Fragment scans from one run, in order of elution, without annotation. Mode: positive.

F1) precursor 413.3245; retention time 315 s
- low (up to 8%): 411.3070,396.3014,370.1297,291.1482,229.0025,184.0754,177.1270,165.1327,148.0848,134.1028,122.1065,110.9555,95.0857,89.0504
- mid (8 to 33%): 411.3495,395.2941,91.0570
- high (over 33%): 413.3243

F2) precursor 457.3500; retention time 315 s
- low (up to 8%): 455.3314,454.3471,282.2755,263.1279,221.0283,195.9862,174.8531,170.1017,123.0559,107.0684,95.0891,92.0596,89.0573,87.0448,81.0711
- mid (8 to 33%): 455.3760
- high (over 33%): 457.3500,91.0561

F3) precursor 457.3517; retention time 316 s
- low (up to 8%): 454.3535,432.1240,290.2113,281.2620,268.2950,253.0394,226.9404,201.1582,181.0183,151.9182,149.9857,141.1311,105.0705,93.0714,83.0859
- mid (8 to 33%): 455.3684,91.0556
- high (over 33%): 457.3495

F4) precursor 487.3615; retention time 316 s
- low (up to 8%): 485.3412,427.1624,415.2133,181.0640,171.0125,160.0836,146.1096,143.0886,136.9283,116.9852,111.1183,107.0478,83.0852,83.0683,81.0715
- mid (8 to 33%): 485.3786,91.0562
- high (over 33%): 487.3649

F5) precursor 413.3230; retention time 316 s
- low (up to 8%): 411.2987,395.2924,384.2671,299.1591,211.0628,210.9304,199.1607,172.1166,165.1193,155.0245,145.0854,129.1042,121.1028,107.0757,95.0287
- mid (8 to 33%): 411.3480,91.0562
- high (over 33%): 413.3258

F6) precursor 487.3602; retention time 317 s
- low (up to 8%): 426.7099,309.1473,295.0755,275.1544,165.1281,149.0141,132.0009,125.0980,121.0889,94.0638,88.0760,87.0752,87.0466,82.0740,81.0707
- mid (8 to 33%): 485.3825,91.0550
- high (over 33%): 487.3614

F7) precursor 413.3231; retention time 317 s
- low (up to 8%): 411.2600,402.2392,355.2521,320.2720,288.2673,283.1588,238.1693,229.9271,175.0601,126.0396,95.0663,93.0714,85.9499,85.1031,81.0712
- mid (8 to 33%): 411.3431,91.0586
- high (over 33%): 413.3253

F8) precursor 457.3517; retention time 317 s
- low (up to 8%): 341.2484,300.1329,267.0194,190.0072,184.1249,162.9938,161.1342,159.1074,132.9972,123.0994,121.0213,109.1024,105.0731,93.0715
- mid (8 to 33%): 455.3709,455.3340
- high (over 33%): 457.3501,91.0564

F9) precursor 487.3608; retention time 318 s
- low (up to 8%): 484.3673,334.8958,261.1313,233.2014,216.9776,214.1642,200.8812,185.1569,165.0078,133.0893,126.9623,109.1015,106.0490,97.0996,93.0732
- mid (8 to 33%): 91.0548
- high (over 33%): 487.3597,485.3824

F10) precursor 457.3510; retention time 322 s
- low (up to 8%): 454.4387,454.3472,412.2814,345.2791,339.3062,291.2406,217.1637,162.1295,147.0508,113.1019,97.0662,90.9360,79.0543
- mid (8 to 33%): 455.3813,455.3093,95.0890,91.0554
- high (over 33%): 457.3499

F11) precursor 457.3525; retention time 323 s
- low (up to 8%): 455.2757,454.3497,439.3996,199.2118,155.0252,130.0756,125.0043,120.0828,107.0865,105.0733,105.0185,95.0178,92.0562,81.0699
- mid (8 to 33%): 455.3726,455.3404,91.0564
- high (over 33%): 457.3523

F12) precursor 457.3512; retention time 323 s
- low (up to 8%): 454.4441,261.1255,201.0687,192.9978,187.0262,163.0164,146.9826,139.0247,117.0757,113.0026,98.9872,95.0869,87.0461,79.0560
- mid (8 to 33%): 455.3674,411.2906
- high (over 33%): 457.3506,91.0556

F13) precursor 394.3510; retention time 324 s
- mid (8 to 33%): 322.2460,321.2386,215.1038,185.0759,184.0703,175.1454,150.0304,149.0248,148.9887,135.0504,125.0044,123.1189,91.0572,89.0641,86.0964,83.0793
- high (over 33%): 394.3465,134.0984

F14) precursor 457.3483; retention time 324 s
- low (up to 8%): 455.2793,454.3644,429.1803,215.0970,215.0190,189.0039,178.1184,171.1209,161.0446,147.1197,146.1076,107.0964,106.0345,105.0724,81.0741
- mid (8 to 33%): 455.3700,91.0553
- high (over 33%): 457.3490

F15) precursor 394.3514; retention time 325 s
- mid (8 to 33%): 339.2518,323.2606,241.1853,207.0332,195.1268,149.0242,141.0726,133.0890,132.0965,124.0965,110.0708,106.0713,95.0844,91.0562,86.0992,82.0777
- high (over 33%): 134.0992,89.0601

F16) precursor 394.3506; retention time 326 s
- mid (8 to 33%): 377.3255,260.1560,231.1043,226.1537,197.0808,195.1219,174.9895,171.0489,170.9893,155.0219,150.0246,134.0790,106.1373,105.0671,95.0868,79.0566
- high (over 33%): 394.3506,134.0977

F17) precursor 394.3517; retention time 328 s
- mid (8 to 33%): 322.2425,224.1187,207.0927,178.9454,166.9852,134.9791,133.0846,126.0215,107.0787,98.9843,97.1027,94.0680,91.0560,89.0626,81.0458
- high (over 33%): 195.1236,135.1022,134.0981

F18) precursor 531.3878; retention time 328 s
- low (up to 8%): 528.3295,499.3584,301.1588,275.7097,271.2851,219.2005,199.1774,195.1139,187.1090,163.0925,148.1195,142.0806,135.1188,97.0630
- mid (8 to 33%): 528.4280,91.0543
- high (over 33%): 531.3879,529.4064

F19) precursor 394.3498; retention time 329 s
- mid (8 to 33%): 392.2551,362.2365,349.1957,322.2585,313.0547,225.1310,199.2036,135.1073,125.1015,122.0889,119.0786,117.0362,106.0666,93.0715,91.0516
- high (over 33%): 394.3485,134.0987,89.0612

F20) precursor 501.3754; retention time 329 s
- low (up to 8%): 499.3296,498.8366,498.3793,481.2813,434.8053,426.4042,158.0967,148.0768,123.1250,117.0939,107.0891,107.0511,97.0685,92.0600,85.1032
- high (over 33%): 501.3788,499.3972,91.0554

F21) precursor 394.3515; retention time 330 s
- mid (8 to 33%): 392.3423,378.8718,250.1700,234.0933,195.1229,184.0688,177.9888,145.1040,125.0024,124.0660,123.0927,119.0900,111.1140,97.0978,97.0638,94.0636
- high (over 33%): 394.3478,134.0985

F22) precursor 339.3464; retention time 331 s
- mid (8 to 33%): 339.3416,321.3154,149.1342,121.1066,114.1301,114.0936,107.0851,102.0927,97.1050,97.0653,91.0555,86.0990
- high (over 33%): 134.1005,95.0872,93.0716,83.0871,81.0712,79.0569

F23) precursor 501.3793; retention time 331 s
- low (up to 8%): 498.8216,498.4104,498.3791,273.1824,263.1728,229.0093,225.0132,203.0904,192.0967,155.0182,142.9678,107.0896,95.0866,92.0586,83.0516
- mid (8 to 33%): 91.0548
- high (over 33%): 501.3791,499.3961

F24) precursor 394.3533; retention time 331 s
- low (up to 8%): 197.1619,105.0640,94.0572,93.0601,79.0587
- mid (8 to 33%): 322.2502,212.1586,185.0672,135.1012,133.0834,119.0903,107.0886,93.0693,91.0558,89.0615,86.0969,83.0869
- high (over 33%): 134.0987

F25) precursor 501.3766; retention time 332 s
- low (up to 8%): 326.2994,310.2541,309.2535,258.2478,247.1053,230.1474,230.0485,207.1034,177.1216,168.9836,107.0848,90.0523,81.0707,79.0615
- mid (8 to 33%): 499.3123
- high (over 33%): 501.3795,499.4024,91.0560

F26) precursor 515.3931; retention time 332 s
- low (up to 8%): 512.3943,457.0219,341.2528,300.0416,228.9987,199.0190,198.9950,101.0618,85.1031
- mid (8 to 33%): 247.0174,232.9954,217.0011,214.9851,213.0060,197.0107,91.0556
- high (over 33%): 515.3920,513.4069

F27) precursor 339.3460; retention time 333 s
- mid (8 to 33%): 339.3470,303.3072,139.1143,135.1197,121.1021,114.0944,107.0859,105.0454,100.0768,97.1023,97.0653,93.0715,86.0613
- high (over 33%): 321.3151,95.0888,88.0785,83.0869,81.0713

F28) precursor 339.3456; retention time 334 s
- mid (8 to 33%): 321.3124,170.1560,135.1185,125.1009,100.0761,91.0566,86.0617
- high (over 33%): 339.3476,156.1399,128.1083,121.1014,109.1030,97.0655,95.0866,83.0885,83.0507,81.0708,79.0562

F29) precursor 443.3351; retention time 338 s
- low (up to 8%): 441.3140,441.2682,296.3321,261.1293,260.1443,184.0922,157.0130,154.9853,149.1344,124.0934,121.1055,95.0877,94.0642,89.0590,82.0536
- mid (8 to 33%): 441.3572,91.0547
- high (over 33%): 443.3340

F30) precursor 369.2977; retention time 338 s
- low (up to 8%): 328.3016,311.2986,296.1976,285.0565,283.2663,271.2055,233.2008,230.1918,225.0423,173.1400,151.0903,150.0128,144.0819,97.1017,91.0552,87.0271,81.0715
- high (over 33%): 369.2961

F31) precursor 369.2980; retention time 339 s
- low (up to 8%): 283.2656,282.2839,231.9166,198.2233,195.1153,194.0921,188.1478,167.1696,135.0768,121.0897,109.1012,94.0779,83.0880,81.0727
- mid (8 to 33%): 367.3183,367.2366,91.0539
- high (over 33%): 369.2987

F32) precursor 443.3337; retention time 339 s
- low (up to 8%): 427.2932,315.2737,315.1854,261.1366,222.0902,216.0928,215.1160,149.0134,131.0891,129.0779,119.9872,108.0884,105.0361,82.0662,76.9332
- mid (8 to 33%): 441.3548,91.0571
- high (over 33%): 443.3334

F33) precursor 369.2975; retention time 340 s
- low (up to 8%): 367.2244,349.3234,333.1695,324.3340,279.1412,246.0815,212.1380,187.0716,166.0786,147.1140,142.1669,131.0878,124.9980,109.1030,96.0605,81.0695
- mid (8 to 33%): 91.0543
- high (over 33%): 369.2981

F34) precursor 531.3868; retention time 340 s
- low (up to 8%): 528.3882,395.2433,339.2865,297.1894,291.2921,196.1413,185.1541,163.1490,113.0210,105.0727,95.0816,89.0624,87.0466,81.0462
- mid (8 to 33%): 528.4182,91.0545
- high (over 33%): 531.3835,529.4088

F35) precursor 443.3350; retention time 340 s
- low (up to 8%): 440.3849,426.3992,294.2240,271.1639,232.0768,169.0986,144.9946,138.1390,132.0803,123.0561,96.0899,93.0696,92.0592,83.0880,81.0704
- mid (8 to 33%): 441.3579,91.0549
- high (over 33%): 443.3353

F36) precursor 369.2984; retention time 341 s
- low (up to 8%): 336.3157,283.2666,281.2298,214.0275,199.1558,192.1840,177.0596,172.0327,163.1264,133.0875,121.0771,108.0562,103.0512,83.0845
- mid (8 to 33%): 121.1030,119.0870,91.0539
- high (over 33%): 369.3005

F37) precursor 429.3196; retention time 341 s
- low (up to 8%): 427.2377,388.3983,363.2829,329.1482,305.6902,282.2830,257.0328,189.1482,150.0470,149.0176,127.1309,108.0944
- mid (8 to 33%): 105.0711,92.0595,91.0554
- high (over 33%): 429.3208,427.3423,427.3003

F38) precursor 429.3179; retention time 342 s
- low (up to 8%): 426.3007,383.2939,324.3328,309.2722,233.0799,202.1403,192.1782,190.0244,188.1429,133.0974,106.0732,105.0709,95.0863
- mid (8 to 33%): 426.3691,205.1292
- high (over 33%): 429.3215,427.3459,91.0569

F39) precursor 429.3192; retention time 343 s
- low (up to 8%): 401.3420,311.2895,296.3355,288.2658,262.1881,241.0825,189.0452,175.1086,173.1349,165.0247,156.0231,133.1034,128.0614,122.0587,111.0454
- mid (8 to 33%): 427.3415,91.0568
- high (over 33%): 429.3208

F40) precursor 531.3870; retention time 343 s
- low (up to 8%): 528.8307,528.4332,416.4258,412.0781,399.3843,348.4142,345.2830,184.0630,156.0746,149.0822,118.0836,105.9991,101.0643,95.0876,87.0441
- high (over 33%): 531.3889,529.4074,91.0568

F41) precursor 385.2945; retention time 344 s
- low (up to 8%): 339.1400,279.0749,195.1223,186.1279,171.1197,161.1052,121.1012,120.0820,107.0943,105.0387,97.0662,95.0886,93.0720,92.0568
- mid (8 to 33%): 383.3244,383.2813,91.0542
- high (over 33%): 385.2935

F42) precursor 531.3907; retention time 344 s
- low (up to 8%): 523.2170,338.3433,333.1616,251.0506,242.2816,214.1601,176.8559,158.0632,90.0135,87.0449,83.0863,82.0758,79.0560
- mid (8 to 33%): 529.3362,528.4327,91.0552
- high (over 33%): 531.3884,529.4078

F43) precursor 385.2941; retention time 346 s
- low (up to 8%): 383.4175,322.3036,320.1610,300.2895,298.3067,267.1839,234.0888,212.0140,203.1746,184.0731,153.0690,128.1081,109.1025,101.0587,83.0528
- mid (8 to 33%): 383.3138,91.0563
- high (over 33%): 385.2945

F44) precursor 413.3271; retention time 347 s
- low (up to 8%): 411.3474,411.3155,396.4193,396.2943,395.2952,380.4018,323.1979,314.3390,235.1447,231.0867,212.7823,209.2455,171.0609,140.9856,134.0721,105.0383
- mid (8 to 33%): 91.0560
- high (over 33%): 413.3240

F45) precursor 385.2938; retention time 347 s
- low (up to 8%): 382.3512,341.1902,301.2621,297.2539,264.2717,197.1381,186.1419,163.1274,157.1020,155.0970,135.1223,95.0874,81.0730
- mid (8 to 33%): 383.2727,143.0870,91.0550
- high (over 33%): 385.2969,383.3125

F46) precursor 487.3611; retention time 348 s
- low (up to 8%): 484.4281,328.2270,305.1613,282.1278,229.1542,203.0015,199.0026,171.0283,170.0298,169.0003,152.1090,135.0013,118.9791,107.0854,93.0675
- mid (8 to 33%): 485.3781,91.0557
- high (over 33%): 487.3619

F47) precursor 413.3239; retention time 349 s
- low (up to 8%): 356.1632,320.2529,309.1789,283.1696,265.1975,175.0017,142.9744,132.0926,130.0632,119.0908,105.0724,92.0566,91.0531,83.0891
- mid (8 to 33%): 411.3311,299.1588,171.0131
- high (over 33%): 413.3251

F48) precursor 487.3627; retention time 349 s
- low (up to 8%): 484.3595,479.0332,426.3991,294.3220,285.1796,264.1498,233.1932,227.0583,185.1516,167.0014,165.0383,133.1068,132.0790,120.0804,81.0724
- mid (8 to 33%): 91.0559
- high (over 33%): 487.3625,485.3832

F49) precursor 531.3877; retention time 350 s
- low (up to 8%): 528.8338,473.3497,311.1975,231.1506,229.1484,224.9069,183.1118,143.0018,119.0837,103.0608,96.0895,95.0521,81.0740
- mid (8 to 33%): 528.4331,91.0556,87.0451
- high (over 33%): 531.3856,529.4066

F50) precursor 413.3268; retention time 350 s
- low (up to 8%): 411.3512,398.3125,397.2916,325.2772,292.2151,239.1235,224.0796,207.1090,186.0451,150.0544,136.0255,133.0973,117.0707,99.0459,96.0175,81.0728
- mid (8 to 33%): 91.0556
- high (over 33%): 413.3257

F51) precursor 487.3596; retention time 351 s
- low (up to 8%): 427.2528,373.2460,344.2072,322.6624,298.2421,229.2216,222.1944,210.0774,157.1027,149.1043,109.1030,92.0583,82.0745,81.0717
- mid (8 to 33%): 485.3411,91.0560
- high (over 33%): 487.3627,485.3811

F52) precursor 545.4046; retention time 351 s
- low (up to 8%): 542.8441,541.7464,444.2987,390.2882,313.3094,288.1739,236.0960,218.9561,188.1069,119.0885,118.0729,95.0706,91.0764,77.0075
- mid (8 to 33%): 85.1009
- high (over 33%): 545.3973,543.4260,91.0554

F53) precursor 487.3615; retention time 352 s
- low (up to 8%): 484.3494,484.3112,426.3989,244.2086,213.0635,202.1619,175.1035,171.0352,170.1036,163.1555,163.0445,149.0538,136.0971,133.0868,110.0809
- mid (8 to 33%): 91.0561
- high (over 33%): 487.3640,485.3764

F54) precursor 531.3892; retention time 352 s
- low (up to 8%): 529.2712,528.8320,528.4525,528.3387,272.2441,197.1352,186.1581,185.1574,149.1024,144.0777,114.0303,87.0463,83.0484,81.0697,81.0354
- high (over 33%): 531.3859,529.4070,91.0556

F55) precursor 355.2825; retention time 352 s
- low (up to 8%): 353.2717,342.2109,307.2138,295.2835,171.1184,148.0800,145.1037,134.1009,133.1003,133.0703,125.0593,116.0819,109.1067,102.0936,95.0611,83.0168,81.0725
- high (over 33%): 355.2821

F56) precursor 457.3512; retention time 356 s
- low (up to 8%): 455.3043,455.2831,405.4890,377.6693,345.1877,344.0869,340.2611,313.2361,253.2047,227.1429,109.1064,101.0646,95.0902,82.9059,75.0489
- mid (8 to 33%): 455.3656,91.0545
- high (over 33%): 457.3496

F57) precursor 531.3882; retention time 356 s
- low (up to 8%): 528.8229,508.3936,404.3153,342.3359,290.7971,282.2769,199.1685,182.2322,176.1526,124.0898,117.0722,112.0747,101.0735,87.0448,85.0651
- mid (8 to 33%): 91.0564
- high (over 33%): 531.3879,529.4049

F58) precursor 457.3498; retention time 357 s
- low (up to 8%): 455.3638,454.3997,391.3116,387.2884,359.8308,345.2452,303.1141,206.1559,185.1323,183.0412,151.0997,140.0944,137.0981,115.9639,113.0994,93.9579
- mid (8 to 33%): 91.0555
- high (over 33%): 457.3510

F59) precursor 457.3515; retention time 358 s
- low (up to 8%): 455.3748,455.3261,455.2867,328.2967,318.1011,311.7202,308.2662,250.0551,231.0728,169.9819,163.9852,138.0593,129.9828,97.1047,87.0458,80.0573
- mid (8 to 33%): 91.0541
- high (over 33%): 457.3510

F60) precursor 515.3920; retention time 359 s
- low (up to 8%): 513.8417,513.3276,512.3900,501.3915,246.0619,230.1982,197.0208,175.0081,147.1161,135.1006,123.1148,87.0253,85.0404,84.0832,81.0701
- mid (8 to 33%): 513.4097,91.0556
- high (over 33%): 515.3939

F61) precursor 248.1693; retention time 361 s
- low (up to 8%): 201.1141,190.1263,189.1106,189.0805,165.1108,136.0910,133.0762,132.9920,125.0942,123.0573,109.0778,93.0709,82.0523
- mid (8 to 33%): 148.0890,107.0603,83.0611
- high (over 33%): 124.0892

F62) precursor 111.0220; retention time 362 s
- low (up to 8%): 107.0094,102.9576,92.0508,91.1250,89.0024,88.0062
- mid (8 to 33%): 108.0127,98.0112,87.9647
- high (over 33%): 106.0164,97.0112

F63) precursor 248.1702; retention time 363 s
- low (up to 8%): 206.1352,189.1083,165.1389,165.0807,138.9828,129.9933,125.0943,117.9816
- mid (8 to 33%): 166.1175,148.0872,107.0644,83.0629
- high (over 33%): 124.0873

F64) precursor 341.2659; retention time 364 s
- mid (8 to 33%): 304.3278,297.2442,245.9896,212.8927,199.0053,177.8887,170.1584,170.1409,157.0178,147.1047,105.0442,97.0281,96.0818,94.0759,85.0282,83.0912,81.0719
- high (over 33%): 341.2691

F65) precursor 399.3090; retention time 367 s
- low (up to 8%): 397.3328,397.3046,311.2950,299.1187,283.2666,232.2083,215.1389,188.0238,153.9952,146.9656,109.1055,104.1092,97.1028,92.0649,91.0536,86.0964
- mid (8 to 33%): 95.0853
- high (over 33%): 399.3079

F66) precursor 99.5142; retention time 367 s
- mid (8 to 33%): 94.9430
- high (over 33%): 97.0111,88.0109

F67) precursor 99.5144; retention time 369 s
- mid (8 to 33%): 88.0073,81.0575,74.9384
- high (over 33%): 97.0113

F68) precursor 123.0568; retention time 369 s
- low (up to 8%): 116.9752,107.0618,101.9483,80.0109,78.0344
- mid (8 to 33%): 96.0466
- high (over 33%): 123.0574,80.0509

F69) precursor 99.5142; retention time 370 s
- mid (8 to 33%): 98.0092,97.9172,95.0600,92.9505,91.9682,89.0023
- high (over 33%): 97.0109,88.0047

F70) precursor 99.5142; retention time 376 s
- low (up to 8%): 96.9378
- mid (8 to 33%): 96.0106,92.9464,88.0050,74.9407
- high (over 33%): 97.0123

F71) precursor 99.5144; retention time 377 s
- mid (8 to 33%): 96.0113,87.9979
- high (over 33%): 98.0084,97.0084,87.0051

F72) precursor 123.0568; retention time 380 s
- low (up to 8%): 120.9669,120.8726,117.9607,116.9730,111.0317,108.0208,101.9499,83.0616,81.0544,78.0209
- mid (8 to 33%): 96.0464,78.0340
- high (over 33%): 123.0565,80.0515

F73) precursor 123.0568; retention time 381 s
- low (up to 8%): 119.9582,105.0475,99.0060,90.9507
- mid (8 to 33%): 96.0459,78.0352
- high (over 33%): 123.0571,80.0511

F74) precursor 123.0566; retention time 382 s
- low (up to 8%): 117.9604,106.0277,105.0708,99.9485,95.0598,84.0496,83.0600,81.0537,80.9342,79.0431
- mid (8 to 33%): 96.0464,78.0350
- high (over 33%): 123.0567,80.0503

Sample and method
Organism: Mus musculus
Instrument: maXis
Sample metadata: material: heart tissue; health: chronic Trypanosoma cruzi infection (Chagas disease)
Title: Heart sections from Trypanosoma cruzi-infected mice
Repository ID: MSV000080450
